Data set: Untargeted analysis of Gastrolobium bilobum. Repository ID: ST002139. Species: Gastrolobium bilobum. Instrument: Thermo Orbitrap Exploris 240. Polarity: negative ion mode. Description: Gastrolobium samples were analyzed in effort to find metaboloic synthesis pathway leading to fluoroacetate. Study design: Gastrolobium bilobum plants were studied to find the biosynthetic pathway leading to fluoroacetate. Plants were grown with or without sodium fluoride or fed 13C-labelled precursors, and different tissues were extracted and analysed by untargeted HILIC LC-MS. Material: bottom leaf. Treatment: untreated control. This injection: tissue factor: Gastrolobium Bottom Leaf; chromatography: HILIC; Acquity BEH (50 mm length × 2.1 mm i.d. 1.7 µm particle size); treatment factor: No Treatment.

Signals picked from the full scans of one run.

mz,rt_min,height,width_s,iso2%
476.7763,2.96,5.0e4,2,-
245.9923,2.96,4.8e4,1,-
163.9858,2.96,5.3e4,5,-
326.8301,2.96,2.1e5,15,-
316.8013,2.96,6.5e4,5,-
280.8872,2.96,5.3e4,2,-
161.8844,2.96,4.9e4,4,-
280.9383,2.97,1.1e5,12,-
232.7638,2.97,7.1e4,9,-
307.8560,2.97,7.0e4,9,-
100.9049,2.97,6.8e4,2,-
258.9514,2.97,1.4e5,9,-
224.9087,2.97,1.4e5,8,-
210.8840,2.97,1.1e5,3,-
232.9521,2.97,8.6e4,10,-
297.9849,2.97,8.2e4,5,-
178.9726,2.97,4.7e4,2,-
180.8620,2.97,5.9e4,2,-
206.9661,2.97,5.7e4,4,-
227.0599,2.97,9.3e4,1,-
340.8357,2.98,8.9e4,2,-
161.0455,2.98,6.3e4,4,-
334.8636,2.98,7.7e4,4,-
257.9548,2.98,1.3e5,4,-
178.9575,2.99,6.4e4,2,-
180.9789,2.99,5.4e4,2,-
246.9878,2.99,4.8e4,1,-
210.9836,2.99,1.5e5,11,-
404.8462,2.99,1.4e5,8,-
224.8034,2.99,8.7e4,11,-
146.0347,2.99,7.0e4,3,-
166.9937,2.99,1.6e5,42,-
93.0079,2.99,5.0e5,3,-
232.9319,2.99,6.0e4,1,-
534.8046,2.99,4.8e4,8,-
190.8884,3.00,4.9e4,4,-
234.7614,3.00,5.3e4,4,-
164.9285,3.00,4.7e4,2,-
196.8943,3.00,8.5e4,7,-
482.7890,3.00,6.9e4,10,-
161.8846,3.01,5.8e4,9,-
199.8868,3.01,1.6e5,13,-
346.9784,3.01,2.8e5,16,-
248.8871,3.01,7.9e4,7,-
214.8799,3.02,1.1e5,9,-
146.0347,3.02,6.9e4,5,-
188.8877,3.02,5.8e4,1,-
155.8972,3.02,5.1e4,2,-
244.9855,3.02,1.2e5,3,-
114.9899,3.02,5.3e4,3,-
197.8898,3.02,4.6e5,36,-
227.0575,3.02,8.6e4,5,-
476.7763,3.02,5.3e4,7,-
363.9732,3.02,5.1e4,1,-
120.0316,3.03,1.9e5,3,-
182.9985,3.03,2.0e5,2,-
182.9735,3.03,7.6e4,2,-
194.9888,3.03,5.2e4,11,-
162.9868,3.03,4.9e4,3,-
182.9801,3.04,2.0e5,1,-
153.9000,3.04,9.1e4,4,-
386.8412,3.04,2.3e5,21,-
187.8610,3.05,3.4e5,22,-
227.0526,3.05,7.2e4,1,-
172.8303,3.05,5.1e4,3,-
203.0738,3.05,5.0e4,7,-
163.9857,3.05,6.9e4,2,-
227.0556,3.05,8.6e4,1,-
182.9988,3.06,2.1e5,2,-
229.0087,3.06,1.1e5,1,-
87.0087,3.06,2.2e5,21,-
182.9984,3.07,1.8e5,2,-
168.8756,3.07,4.8e4,3,-
191.8552,3.07,6.0e4,2,-
376.8125,3.07,5.8e4,8,-
68.9960,3.07,2.1e5,23,-
234.7615,3.07,4.7e4,4,-
349.8672,3.08,4.8e4,2,-
212.8818,3.08,4.9e4,3,-
93.0206,3.08,1.7e5,2,-
161.0456,3.08,5.3e4,4,-
408.8230,3.09,9.3e4,3,-
264.8819,3.09,6.2e4,3,-
229.0085,3.10,9.3e4,2,-
128.9595,3.10,5.2e4,1,-
162.9869,3.10,4.9e4,5,-
183.0034,3.11,7.7e4,1,-
275.9061,3.11,5.2e4,21,-
80.0016,3.11,5.1e4,13,-
189.8581,3.12,2.2e5,21,-
472.8335,3.12,1.2e5,14,-
204.0855,3.12,8.3e4,1,-
456.8612,3.12,5.7e4,6,-
82.9717,3.12,5.2e4,2,-
182.9992,3.13,1.8e5,3,-
229.0082,3.13,9.9e4,2,-
183.0036,3.14,8.6e4,1,-
229.0084,3.15,1.1e5,3,-
227.0544,3.15,7.8e4,4,-
275.8797,3.15,4.8e4,1,-
378.9186,3.15,5.0e4,2,-
258.9159,3.16,3.3e5,25,-
80.0016,3.16,6.1e4,2,-
114.9899,3.16,5.1e4,12,-
332.8694,3.17,6.0e4,17,-
174.8650,3.17,4.9e4,2,-
75.0087,3.17,2.3e5,7,-
384.8618,3.18,4.8e4,6,-
182.9994,3.18,1.6e5,1,-
310.9311,3.19,8.1e4,12,-
93.0079,3.19,4.8e5,2,-
229.0086,3.19,9.1e4,1,-
202.0728,3.19,5.3e4,1,-
226.8012,3.20,7.3e4,12,-
182.9732,3.20,7.3e4,2,-
144.9433,3.20,4.9e4,1,-
394.8907,3.21,1.8e5,16,-
164.9570,3.21,8.5e4,5,-
129.9364,3.21,5.1e4,2,-
326.9034,3.22,2.8e5,21,-
164.8362,3.22,1.4e5,17,-
182.9983,3.23,1.3e5,2,-
220.9623,3.23,5.1e4,2,-
160.8420,3.24,3.0e5,21,-
273.0203,3.24,7.1e4,6,-
161.0456,3.24,4.8e4,7,-
80.0016,3.24,5.1e4,4,-
155.8742,3.24,1.2e5,9,-
162.8391,3.25,3.2e5,22,-
182.9992,3.25,1.4e5,2,-
229.0087,3.25,7.8e4,2,-
182.9778,3.26,1.4e5,7,-
157.8719,3.27,5.8e4,7,-
227.0603,3.27,7.1e4,4,-
232.9446,3.27,6.1e4,10,-
132.9918,3.29,5.4e5,9,-
227.0536,3.29,5.6e4,4,-
79.0176,3.29,4.8e4,5,-
93.0079,3.30,4.6e5,5,-
87.0087,3.30,1.6e5,4,-
168.9894,3.30,9.4e4,21,-
462.8782,3.30,5.6e4,4,-
194.9887,3.30,5.3e4,21,-
228.9791,3.30,7.5e4,2,-
384.8621,3.30,5.0e4,4,-
316.8747,3.31,6.7e4,10,-
118.9925,3.31,2.6e5,2,-
75.0087,3.32,2.0e5,12,-
247.9600,3.33,1.5e5,22,-
129.9758,3.33,2.1e5,22,-
144.9918,3.33,4.8e4,11,-
87.0087,3.34,1.5e5,12,-
163.9858,3.34,7.6e4,4,-
172.8305,3.34,5.9e4,5,-
343.8935,3.35,4.8e4,6,-
316.9480,3.35,1.3e5,12,-
240.8709,3.36,5.6e4,17,-
197.9632,3.36,4.7e5,26,-
118.9925,3.37,2.7e5,2,-
100.9336,3.38,4.8e5,2,-
170.8333,3.38,8.7e4,9,-
182.9777,3.38,9.3e4,2,-
227.0549,3.38,6.0e4,1,-
68.9958,3.38,1.5e5,2,-
344.9790,3.38,7.8e4,22,-
248.9605,3.38,2.3e5,17,-
104.9538,3.38,4.8e4,5,-
116.9285,3.39,3.8e5,4,-
384.9354,3.39,5.8e4,6,-
212.9791,3.40,1.4e5,34,-
223.9086,3.40,7.8e4,11,-
168.8362,3.41,5.9e4,7,-
265.8510,3.41,4.9e4,8,-
171.9469,3.41,2.1e5,7,-
163.8974,3.42,1.2e5,12,-
101.9809,3.42,6.7e4,8,-
68.9958,3.42,1.2e5,2,-
102.9568,3.42,9.9e4,15,-
119.9470,3.42,1.1e5,12,-
165.8945,3.43,5.6e4,6,-
129.9364,3.43,1.8e5,11,-
82.9719,3.43,5.0e4,18,-
93.0078,3.44,4.3e5,1,-
238.9317,3.44,5.9e4,13,-
101.9414,3.44,6.7e4,5,-
174.9262,3.44,4.7e4,9,-
173.9262,3.44,3.4e5,12,-
80.0016,3.44,5.2e4,3,-
99.9258,3.44,1.2e5,5,-
195.9058,3.44,7.5e4,4,-
157.9313,3.45,5.2e4,6,-
227.0592,3.45,5.3e4,2,-
213.8798,3.46,2.8e5,10,-
177.9031,3.46,1.1e5,8,-
119.9075,3.46,5.4e4,8,-
273.8912,3.46,5.1e4,8,-
101.9337,3.46,3.4e5,3,-
68.9958,3.46,1.3e5,5,-
215.8767,3.46,1.2e5,7,-
89.0244,3.47,5.7e5,1,-
396.8912,3.47,5.6e4,4,-
194.9058,3.47,3.6e5,10,-
147.9270,3.48,6.4e4,7,-
196.9018,3.48,5.3e4,5,-
93.0078,3.48,4.1e5,1,-
367.9064,3.48,5.0e4,15,-
101.9337,3.49,4.4e5,1,-
169.8340,3.49,3.3e5,11,-
89.0244,3.49,5.5e5,2,-
134.8946,3.49,5.3e5,3,-
173.8288,3.49,5.6e4,3,-
328.9038,3.49,1.1e5,12,-
93.0078,3.50,4.5e5,1,-
171.8315,3.50,1.7e5,11,-
184.9159,3.50,8.8e4,12,-
252.9034,3.50,7.3e4,9,-
93.0079,3.51,4.4e5,1,-
259.8162,3.51,6.2e4,9,-
167.8367,3.52,2.8e5,11,-
318.8747,3.52,5.0e4,8,-
174.8872,3.52,6.3e4,8,-
227.0558,3.53,5.8e4,4,-
277.9064,3.53,5.3e4,10,-
191.8579,3.53,5.4e4,5,-
160.9355,3.54,6.3e4,12,-
255.8222,3.54,1.5e5,10,-
316.7392,3.54,1.2e5,10,-
89.0244,3.54,4.7e5,3,-
201.9061,3.54,2.6e5,8,-
257.8192,3.54,1.7e5,9,-
247.8922,3.54,5.2e4,4,-
100.9378,3.54,4.7e4,1,-
230.9013,3.55,4.9e4,10,-
189.8614,3.55,6.1e4,6,-
221.9029,3.55,5.1e4,10,-
216.8804,3.56,1.5e5,9,-
218.8764,3.56,1.0e5,5,-
80.0016,3.56,7.2e4,2,-
199.8050,3.56,6.7e4,6,-
256.8463,3.57,1.1e5,10,-
91.0104,3.57,6.1e4,1,-
90.9998,3.57,2.9e5,4,-
197.8080,3.57,1.3e5,8,-
144.9159,3.57,5.3e4,7,-
227.0596,3.58,5.2e4,2,-
195.8109,3.58,1.1e5,7,-
280.8983,3.58,4.8e4,8,-
100.9291,3.58,5.6e4,1,-
130.9397,3.59,5.9e4,3,-
144.9276,3.59,1.1e5,1,-
89.0244,3.60,4.4e5,5,-
100.9374,3.60,5.5e4,2,-
91.0242,3.60,5.2e4,1,-
91.0115,3.60,4.8e4,3,-
144.9159,3.60,6.0e4,2,-
100.9379,3.61,6.4e4,3,-
410.8424,3.62,4.8e4,2,-
68.9957,3.63,9.6e4,6,-
144.9158,3.63,6.7e4,2,-
100.9299,3.63,4.8e4,1,-
100.9292,3.64,6.5e4,3,-
68.9958,3.64,6.3e4,1,-
360.8416,3.64,4.8e4,2,-
98.9391,3.65,4.4e5,10,-
100.9292,3.65,7.3e4,2,-
68.9958,3.66,7.4e4,1,-
115.9207,3.66,4.1e5,3,-
144.9159,3.66,6.1e4,2,-
115.9207,3.68,4.2e5,2,-
79.0176,3.69,5.0e4,8,-
130.9396,3.70,7.2e4,1,-
144.9308,3.70,6.5e4,2,-
100.9291,3.70,6.1e4,3,-
227.0552,3.71,6.6e4,4,-
89.0244,3.71,3.6e5,8,-
200.8528,3.71,6.4e4,4,-
144.9157,3.71,6.6e4,1,-
144.9308,3.72,6.9e4,3,-
200.8539,3.73,5.7e4,4,-
100.9380,3.73,7.4e4,4,-
115.9207,3.74,4.1e5,1,-
144.9158,3.75,6.4e4,2,-
144.9306,3.76,6.3e4,2,-
227.0543,3.76,5.6e4,2,-
102.9378,3.77,7.1e4,4,-
200.8535,3.77,5.6e4,1,-
115.9206,3.77,4.7e5,1,-
130.9397,3.77,9.3e4,2,-
144.9158,3.77,6.5e4,1,-
100.9370,3.78,5.2e4,2,-
144.9157,3.78,6.6e4,1,-
100.9291,3.78,6.6e4,1,-
227.0580,3.79,6.1e4,1,-
